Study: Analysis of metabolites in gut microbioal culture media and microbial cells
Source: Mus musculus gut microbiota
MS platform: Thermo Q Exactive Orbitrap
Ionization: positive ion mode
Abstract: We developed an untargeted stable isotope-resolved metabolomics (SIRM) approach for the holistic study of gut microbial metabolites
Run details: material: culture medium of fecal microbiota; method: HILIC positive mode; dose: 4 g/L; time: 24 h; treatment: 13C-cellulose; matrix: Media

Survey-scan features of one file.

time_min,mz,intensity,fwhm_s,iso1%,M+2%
2.65,524.219,5.5e5,11,-,-
2.67,85.059,1.3e6,10,-,-
2.67,234.084,1.0e6,11,-,-
2.67,251.113,9.4e5,9,-,-
2.67,81.045,8.4e5,13,-,-
2.67,192.135,7.8e5,9,-,-
2.67,129.066,7.8e5,24,-,-
2.67,223.107,6.1e5,21,-,-
2.67,156.149,5.3e5,34,-,-
2.67,134.117,4.5e5,10,-,-
2.70,227.223,4.4e5,23,-,-
2.72,146.165,3.3e6,29,11,-
2.72,290.185,6.0e5,26,-,-
2.74,300.194,6.2e5,26,-,-
2.74,780.740,4.6e5,26,-,-
2.77,328.320,1.1e6,26,-,-
2.77,130.065,9.7e5,30,-,-
2.77,269.037,9.5e5,26,-,-
2.77,306.181,8.5e5,26,-,-
2.77,234.077,8.2e5,29,-,-
2.77,287.207,5.9e5,21,-,-
2.79,138.091,3.4e6,31,11,-
2.79,203.117,2.5e6,29,-,-
2.79,202.046,2.4e6,24,-,-
2.79,124.076,2.2e6,30,-,-
2.79,136.076,1.6e6,31,-,-
2.79,343.233,1.2e6,27,-,-
2.79,160.076,1.2e6,23,-,-
2.79,234.018,9.3e5,21,-,-
2.79,246.181,8.1e5,17,-,-
2.79,200.103,8.0e5,17,-,-
2.79,281.110,7.0e5,20,-,-
2.79,386.062,6.8e5,27,-,-
2.79,123.079,6.7e5,17,-,-
2.79,162.091,6.2e5,20,-,-
2.79,201.102,6.0e5,27,-,-
2.79,385.054,5.2e5,23,-,-
2.79,355.043,4.4e5,23,-,-
2.82,187.144,1.6e6,47,-,-
2.82,265.097,1.1e6,23,-,-
2.82,178.086,6.6e5,27,-,-
2.82,211.086,5.8e5,19,-,-
2.82,290.152,5.5e5,39,-,-
2.82,165.066,5.4e5,20,-,-
2.86,170.074,3.7e6,34,-,-
2.86,209.103,1.2e6,39,-,-
2.86,356.051,1.1e6,24,-,-
2.86,134.060,6.2e5,24,-,-
2.86,250.116,6.0e5,13,-,-
2.86,243.087,5.6e5,49,-,-
2.89,110.060,4.5e6,43,6,-
2.89,148.039,1.1e6,27,-,-
2.89,239.113,8.2e5,37,-,-
2.89,282.279,6.6e5,23,-,-
2.89,199.086,4.4e5,39,-,-
2.91,169.076,1.4e6,40,-,-
2.96,585.269,7.2e5,16,44,-
2.98,255.145,3.4e6,40,12,-
2.98,149.023,3.3e6,13,7,-
2.98,223.096,6.0e5,14,-,-
2.98,302.271,4.4e5,26,-,-
3.01,348.332,1.2e6,23,-,-
3.05,285.264,8.2e5,26,-,-
3.05,347.329,5.8e5,13,-,-
3.05,261.217,4.6e5,13,-,-
3.08,216.159,1.8e6,14,14,-
3.08,250.143,9.2e5,16,-,-
3.10,132.096,4.6e5,27,-,-
3.12,335.328,1.3e6,31,-,-
3.12,257.092,4.8e5,13,-,-
3.15,184.060,1.3e6,14,-,-
3.15,334.325,4.5e5,27,-,-
3.22,247.107,4.9e6,14,13,-
3.22,276.053,6.6e5,13,-,-
3.24,317.318,1.8e6,31,-,-
3.24,380.386,1.5e6,26,-,-
3.24,299.307,1.4e6,21,-,-
3.24,298.113,8.7e5,13,-,-
3.24,378.370,8.6e5,26,-,-
3.24,343.171,5.7e5,13,-,-
3.24,379.383,5.2e5,17,-,-
3.27,319.165,6.9e5,19,20,-
3.27,316.314,5.5e5,24,-,-
3.29,330.031,7.7e5,16,-,-
3.32,466.423,9.5e5,17,-,-
3.32,664.489,6.0e5,36,-,-
3.32,132.097,4.7e5,21,-,-
3.34,200.128,6.4e5,24,-,-
3.34,247.201,5.5e5,14,-,-
3.36,202.144,2.9e6,16,16,21
3.36,236.128,1.5e6,14,-,-
3.43,102.128,1.1e6,21,-,-
3.43,242.048,8.1e5,10,-,-
3.43,316.222,4.7e5,13,-,-
3.46,298.059,2.6e6,13,11,13
3.46,169.086,7.7e5,30,-,-
3.46,392.349,5.1e5,20,-,-
3.48,260.037,2.6e6,11,26,-
3.51,271.071,6.1e5,13,-,-
3.53,316.016,1.3e6,13,-,-
3.53,365.181,9.9e5,21,-,-
3.55,227.127,5.9e5,26,-,-
3.58,345.053,3.7e6,14,18,6
3.58,190.089,1.4e6,13,-,-
3.58,132.107,4.4e5,46,-,-
3.60,349.345,1.8e6,14,-,-
3.60,245.186,1.1e6,13,-,-
3.60,139.075,9.8e5,24,-,-
3.60,265.013,5.2e5,11,-,-
3.60,118.123,5.1e5,30,-,-
3.60,358.175,4.5e5,29,-,-
3.62,204.123,2.0e6,13,-,-
3.62,435.381,1.9e6,14,-,-
3.62,285.273,1.8e6,13,-,-
3.62,158.117,6.8e5,19,-,-
3.62,132.097,6.4e5,23,-,-
3.62,303.284,6.0e5,11,-,-
3.62,231.080,5.5e5,16,-,-
3.62,249.252,5.0e5,11,-,-
3.62,132.098,4.7e5,16,-,-
3.62,194.175,4.6e5,14,-,-
3.62,209.194,4.3e5,10,-,-
3.65,114.092,4.7e6,21,9,-
3.65,304.287,3.9e6,11,-,-
3.65,266.088,3.1e6,11,11,7
3.65,113.108,2.9e6,20,-,-
3.65,250.256,2.6e6,13,-,-
3.65,233.248,2.2e6,13,-,-
3.65,267.263,2.0e6,11,-,-
3.65,88.076,1.7e6,24,-,-
3.65,253.216,1.6e6,13,15,-
3.65,271.226,1.5e6,13,20,-
3.65,111.092,1.2e6,24,-,-
3.65,99.092,1.2e6,9,-,-
3.65,116.107,1.1e6,27,-,-
3.65,167.154,9.5e5,21,-,-
3.65,158.154,8.7e5,21,-,-
3.65,160.079,8.6e5,11,-,-
3.65,157.133,7.3e5,17,-,-
3.65,232.245,6.9e5,14,-,-
3.65,181.171,5.8e5,11,-,-
3.65,163.161,5.6e5,11,-,-
3.65,141.139,5.4e5,26,-,-
3.65,148.142,5.4e5,16,-,-
3.65,145.150,5.2e5,13,-,-
3.65,166.152,5.1e5,14,-,-
3.65,214.143,4.6e5,20,-,-
3.67,188.128,4.5e6,11,12,18
3.67,436.341,3.4e6,23,31,-
3.67,409.313,2.5e6,19,-,-
3.67,301.064,1.4e6,17,-,-
3.67,391.164,8.4e5,11,-,-
3.67,119.144,6.6e5,11,-,-
3.67,265.990,6.2e5,13,-,-
3.67,234.018,6.1e5,16,-,-
3.67,284.196,6.0e5,13,-,-
3.67,322.317,5.6e5,11,-,-
3.67,259.165,5.5e5,13,-,-
3.67,191.183,5.5e5,16,-,-
3.67,289.237,5.4e5,10,-,-
3.67,289.139,5.3e5,13,-,-
3.67,195.123,5.1e5,16,-,-
3.67,184.095,4.9e5,14,-,-
3.70,284.044,3.1e6,10,12,21
3.70,239.139,2.6e6,21,14,-
3.70,142.123,9.7e5,14,-,-
3.70,170.117,9.2e5,16,-,-
3.70,176.164,9.0e5,20,-,-
3.70,370.031,9.0e5,17,-,-
3.70,378.230,7.1e5,14,-,-
3.70,288.057,4.9e5,7,-,-
3.70,223.144,4.3e5,16,-,-
3.72,284.139,2.7e6,17,-,-
3.72,365.079,2.1e6,11,17,-
3.72,328.320,1.6e6,13,22,-
3.72,117.128,9.8e5,20,-,-
3.72,333.263,7.4e5,10,-,-
3.72,174.149,7.1e5,16,-,-
3.72,285.032,6.9e5,10,-,-
3.72,297.242,6.1e5,11,-,-
3.72,370.233,5.6e5,14,-,-
3.72,315.252,4.7e5,11,-,-
3.72,153.091,4.5e5,14,-,-
3.74,202.047,2.0e6,11,-,-
3.74,111.081,1.0e6,10,-,-
3.74,259.111,8.9e5,10,-,-
3.74,160.076,8.0e5,11,-,-
3.74,396.381,5.5e5,10,-,-
3.74,171.101,4.4e5,16,-,-
3.74,123.081,4.4e5,10,-,-
3.77,315.302,2.7e6,10,-,-
3.77,482.418,7.1e5,7,-,-
3.77,356.217,6.4e5,13,-,-
3.77,272.261,5.3e5,9,-,-
3.79,349.308,4.4e6,7,-,-
3.79,313.287,3.2e6,10,-,-
3.79,297.292,2.8e6,11,-,-
3.79,333.313,2.0e6,10,-,-
3.79,350.320,2.0e6,10,-,-
3.79,361.030,2.0e6,9,-,-
3.79,364.318,1.9e6,9,-,-
3.79,225.188,1.8e6,10,-,-
3.79,124.076,1.7e6,17,-,-
3.79,348.304,1.6e6,6,-,-
3.79,226.180,1.6e6,6,-,-
3.79,207.178,1.6e6,10,-,-
3.79,244.190,1.5e6,7,-,-
3.79,348.274,1.5e6,7,-,-
3.79,331.297,1.4e6,13,-,-
3.79,230.048,1.1e6,9,-,-
3.79,471.024,1.1e6,10,25,-
3.79,480.402,1.0e6,9,-,-
3.79,312.283,1.0e6,16,-,-
3.79,182.147,9.9e5,9,-,-
3.79,394.365,9.7e5,9,-,-
3.79,329.281,9.1e5,24,-,-
3.79,314.298,9.0e5,9,-,-
3.79,296.196,9.0e5,9,-,-
3.79,302.000,8.6e5,9,-,-
3.79,296.288,8.6e5,7,-,-
3.79,164.137,7.2e5,17,-,-
3.79,332.309,7.0e5,9,-,-
3.79,261.098,6.9e5,6,-,-
3.79,363.315,6.5e5,6,-,-
3.79,160.169,5.7e5,14,-,-
3.79,213.148,5.3e5,7,-,-
3.82,424.421,4.8e6,7,-,-
3.82,176.074,4.1e6,9,-,-
3.82,310.118,3.5e6,6,-,-
3.82,398.341,2.7e6,7,30,-
3.82,524.393,2.5e6,6,-,-
3.82,231.112,2.5e6,7,-,-
3.82,397.211,2.2e6,7,-,-
3.82,315.195,2.1e6,10,-,-
3.82,257.149,1.8e6,14,-,-
3.82,311.271,1.6e6,24,-,-
3.82,151.096,1.4e6,4,-,-
3.82,252.072,1.4e6,6,-,-
3.82,354.202,1.2e6,20,-,-
3.82,399.226,1.2e6,11,-,-
3.82,388.078,1.1e6,9,-,-
3.82,330.294,7.6e5,6,-,-
3.82,293.260,7.0e5,16,-,-
3.82,146.063,6.6e5,11,-,-
3.82,277.216,5.5e5,19,-,-
3.84,218.211,4.0e6,6,-,-
3.84,439.404,3.9e6,7,-,-
3.84,330.336,2.8e6,6,-,-
3.84,222.058,2.4e6,7,-,-
3.84,302.196,2.3e6,6,-,-
3.84,123.092,2.1e6,7,-,-
3.84,272.185,1.7e6,4,-,-
3.84,210.123,1.6e6,7,-,-
3.84,271.165,1.5e6,13,-,-
3.84,109.076,1.4e6,9,-,-
3.84,304.132,1.3e6,6,-,-
3.84,102.055,1.2e6,9,-,-
3.84,347.292,9.6e5,9,-,-
3.84,186.112,9.4e5,24,-,-
3.84,198.112,7.1e5,9,-,-
3.84,325.186,7.0e5,11,-,-
3.84,215.085,6.7e5,11,-,-
3.86,183.113,5.1e6,9,-,-
3.86,253.166,5.0e6,4,-,-
3.86,154.097,4.9e6,9,-,-
3.86,171.113,4.7e6,6,-,-
3.86,174.112,4.7e6,9,-,-
3.86,273.159,4.6e6,4,-,-
3.86,127.087,4.5e6,7,-,-
3.86,164.082,4.3e6,6,-,-
3.86,246.090,4.3e6,6,-,-
3.86,155.118,4.2e6,6,-,-
3.86,108.045,3.8e6,6,-,-
3.86,129.102,3.8e6,9,-,-
3.86,202.144,3.7e6,6,-,-
3.86,110.072,3.7e6,10,-,-
3.86,141.102,3.5e6,6,-,-
3.86,319.165,3.5e6,6,-,-
3.86,154.086,3.5e6,9,-,-
3.86,291.170,3.5e6,4,-,-
3.86,115.087,3.4e6,6,-,-
3.86,448.285,3.4e6,7,-,-
3.86,97.076,3.3e6,6,-,-
3.86,292.303,3.0e6,4,-,-
3.86,412.305,2.9e6,6,-,-
3.86,83.061,2.9e6,6,-,-
3.86,538.401,2.7e6,4,-,-
3.86,308.171,2.6e6,6,-,-
3.86,323.996,2.6e6,4,-,-
3.86,274.273,2.6e6,6,-,-
3.86,260.258,2.6e6,4,-,-
3.86,307.165,2.5e6,7,-,-
3.86,411.260,2.5e6,4,-,-
3.86,134.071,2.5e6,10,-,-
3.86,173.128,2.5e6,6,-,-
3.86,301.154,2.4e6,7,-,-
3.86,224.139,2.4e6,6,-,-
3.86,441.420,2.3e6,7,-,-
3.86,442.265,2.3e6,4,-,-
3.86,271.053,2.3e6,7,-,-
3.86,321.180,2.3e6,6,-,-
3.86,321.093,2.2e6,6,-,-
3.86,314.170,2.2e6,9,-,-
3.86,140.071,2.2e6,7,-,-
3.86,233.103,2.2e6,10,-,-
3.86,316.320,2.2e6,4,-,-
3.86,203.121,2.1e6,6,-,-
3.86,269.037,2.1e6,6,-,-
3.86,130.086,2.1e6,10,-,-
3.86,328.186,2.1e6,7,-,-
3.86,282.181,2.0e6,6,-,-
3.86,262.265,1.9e6,4,-,-
3.86,254.150,1.9e6,6,-,-
3.86,303.133,1.9e6,6,-,-
3.86,133.072,1.8e6,6,-,-
3.86,102.092,1.7e6,6,-,-
3.86,607.380,1.7e6,4,-,-
3.86,153.102,1.7e6,10,-,-
3.86,256.013,1.7e6,6,-,-
3.86,82.052,1.7e6,4,-,-
3.86,510.370,1.6e6,6,-,-
3.86,239.150,1.6e6,6,-,-
3.86,124.087,1.6e6,6,-,-
3.86,385.244,1.6e6,6,-,-
3.86,131.118,1.6e6,4,-,-
3.86,798.547,1.5e6,7,-,-
3.86,327.266,1.5e6,16,-,-
3.86,274.118,1.5e6,6,-,-
3.86,149.071,1.5e6,9,-,-
3.86,439.290,1.5e6,6,-,-
3.86,408.223,1.5e6,6,-,-
3.86,70.065,1.5e6,7,-,-
3.86,444.439,1.5e6,7,-,-
3.86,217.154,1.4e6,7,-,-
3.86,213.160,1.4e6,6,-,-
3.86,407.278,1.4e6,9,-,-
3.86,438.401,1.4e6,6,-,-
3.86,334.175,1.4e6,7,-,-
3.86,156.102,1.4e6,9,-,-
3.86,375.289,1.3e6,7,-,-
3.86,130.065,1.3e6,19,-,-
3.86,126.091,1.3e6,10,-,-
3.86,139.123,1.2e6,7,-,-
3.86,70.066,1.2e6,9,-,-
3.86,111.056,1.2e6,10,-,-
3.86,96.045,1.2e6,4,-,-
3.86,424.305,1.2e6,9,-,-
3.86,265.154,1.2e6,10,-,-
3.86,117.102,1.1e6,6,-,-
3.86,257.095,1.1e6,7,-,-
3.86,233.128,1.1e6,7,-,-
3.86,322.176,1.1e6,14,-,-
3.86,287.985,1.1e6,6,-,-
3.86,311.171,1.0e6,7,-,-
3.86,165.102,1.0e6,7,-,-
3.86,333.205,1.0e6,10,-,-
3.86,174.058,9.9e5,9,-,-
3.86,218.150,9.6e5,9,-,-
3.86,293.211,9.6e5,13,-,-
3.86,166.097,9.0e5,9,-,-
3.89,355.263,4.4e6,6,24,-
3.89,103.033,3.9e6,6,-,-
3.89,639.279,2.8e6,6,-,-
3.89,354.144,2.8e6,7,-,-
3.89,326.207,2.8e6,7,-,-
3.89,331.190,2.6e6,6,-,-
3.89,302.116,2.2e6,7,-,-
3.89,152.070,2.2e6,10,-,-
3.89,143.081,2.2e6,19,-,-
3.89,265.118,1.9e6,6,-,-
3.89,128.107,1.8e6,9,-,-
3.89,389.268,1.7e6,11,-,-
3.89,324.145,1.7e6,7,-,-
3.89,208.097,1.3e6,9,-,-
3.89,295.276,1.3e6,20,-,-
3.89,431.228,1.3e6,7,-,-
3.89,309.256,1.0e6,20,-,-
3.89,366.226,9.9e5,6,-,-
3.89,317.211,9.5e5,7,-,-
3.89,129.066,9.1e5,11,-,-
3.89,268.129,6.1e5,14,-,-
3.91,242.186,3.5e6,9,-,-
3.91,199.144,2.1e6,7,-,-
3.91,120.056,1.9e6,7,-,-
3.91,749.164,1.8e6,6,-,-
3.91,128.053,1.7e6,6,-,-
3.91,231.959,1.6e6,6,-,-
3.91,231.025,1.6e6,9,-,-
3.91,267.134,1.0e6,10,-,-
3.91,204.069,9.2e5,16,-,-
3.91,210.112,9.0e5,10,-,-
3.91,423.273,7.8e5,6,-,-
3.91,287.048,7.6e5,4,-,-
3.91,151.061,7.5e5,6,-,-
3.91,326.149,6.7e5,7,-,-
3.91,295.165,5.4e5,14,-,-
3.91,281.149,4.7e5,11,-,-
3.93,286.176,4.4e6,10,-,-
3.93,233.149,3.7e6,10,-,-
3.93,440.249,3.3e6,10,-,-
